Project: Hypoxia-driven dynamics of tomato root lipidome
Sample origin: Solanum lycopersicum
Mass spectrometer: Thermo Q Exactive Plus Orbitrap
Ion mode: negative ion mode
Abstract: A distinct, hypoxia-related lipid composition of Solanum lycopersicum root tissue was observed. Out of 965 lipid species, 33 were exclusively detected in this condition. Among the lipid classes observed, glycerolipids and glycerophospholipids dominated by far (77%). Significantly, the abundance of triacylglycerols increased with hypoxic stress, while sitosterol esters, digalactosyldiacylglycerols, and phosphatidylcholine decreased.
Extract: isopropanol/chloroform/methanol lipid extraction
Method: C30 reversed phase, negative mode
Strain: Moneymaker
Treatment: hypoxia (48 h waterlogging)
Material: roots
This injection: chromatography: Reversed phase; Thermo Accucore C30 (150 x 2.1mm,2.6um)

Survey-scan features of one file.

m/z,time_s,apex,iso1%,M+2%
484.401,516,8.7e4,-,-
520.378,516,8.7e4,-,-
547.397,516,8.3e4,-,-
327.291,517,1.7e5,-,-
729.178,517,1.3e5,-,-
731.178,517,7.8e4,-,-
158.911,521,5.8e4,-,-
567.367,522,8.2e4,-,-
142.928,525,5.9e5,-,-
100.925,525,4.1e5,-,-
112.944,525,1.3e5,-,-
128.927,525,1.1e5,-,-
228.854,527,6.5e4,-,-
247.119,527,6.5e4,-,-
399.348,528,1.5e5,31,-
695.475,528,6.8e4,-,-
334.855,530,8.0e4,-,-
146.922,532,2.9e5,-,-
256.906,532,2.2e5,-,-
112.945,532,1.6e5,-,-
158.909,532,1.1e5,-,-
115.879,532,1.1e5,-,-
198.864,532,9.8e4,-,-
333.856,532,9.4e4,-,-
202.857,532,5.9e4,-,-
248.960,533,1.6e5,-,-
115.915,533,1.4e5,-,-
542.165,533,1.1e5,46,-
274.896,533,9.5e4,-,-
112.998,533,6.5e4,-,-
335.856,533,6.5e4,-,-
116.887,533,6.4e4,-,-
144.916,533,6.2e4,-,-
280.899,533,6.2e4,-,-
844.571,533,5.7e4,-,-
195.033,533,5.4e4,-,-
379.322,533,5.3e4,-,-
794.498,535,5.7e5,44,11
112.980,535,1.9e5,-,-
114.989,535,1.3e5,-,-
260.899,535,1.0e5,-,-
737.441,535,8.4e4,-,-
330.857,535,7.4e4,-,-
409.845,535,5.3e4,-,-
294.950,535,5.2e4,-,-
117.918,536,5.2e5,-,-
336.856,536,1.2e5,-,-
188.887,536,1.0e5,-,-
100.945,536,6.5e4,-,-
426.193,536,6.0e4,-,-
144.917,536,5.9e4,-,-
527.396,538,3.1e5,-,-
136.890,538,2.5e5,-,-
220.877,538,2.2e5,-,-
593.406,538,2.1e5,38,-
283.264,538,2.0e5,21,-
216.879,538,1.9e5,-,-
112.981,538,1.7e5,-,-
224.880,538,1.5e5,-,-
115.915,538,1.3e5,-,-
218.878,538,1.2e5,-,-
135.894,538,1.1e5,-,-
827.472,538,1.1e5,80,-
329.270,538,1.1e5,-,-
187.888,538,8.6e4,-,-
399.185,538,7.5e4,-,-
112.998,538,6.7e4,-,-
461.145,538,5.5e4,-,-
189.888,538,5.2e4,-,-
219.878,540,2.2e5,-,-
643.179,540,2.1e5,51,18
158.968,540,1.5e5,-,-
158.981,540,1.5e5,-,-
190.888,540,1.2e5,-,-
221.878,540,1.2e5,-,-
159.040,540,1.1e5,-,-
768.483,540,1.1e5,63,-
115.960,540,9.9e4,-,-
184.889,540,8.0e4,-,-
176.912,540,6.2e4,-,-
629.127,540,5.9e4,-,-
144.980,540,5.5e4,-,-
142.928,541,4.5e5,-,-
146.922,541,3.2e5,-,-
115.880,541,9.7e4,-,-
536.372,543,1.1e5,36,-
528.399,544,1.2e5,-,-
157.900,546,8.4e4,-,-
683.474,548,1.6e5,41,-
115.916,548,9.0e4,-,-
158.969,548,8.7e4,-,-
193.038,548,7.5e4,-,-
116.968,548,5.2e4,-,-
619.422,549,3.3e5,41,9
146.922,549,3.0e5,-,-
127.039,549,1.0e5,-,-
399.348,552,1.2e5,34,-
706.446,554,1.9e5,45,-
818.555,554,6.8e4,45,-
146.922,556,3.0e5,-,-
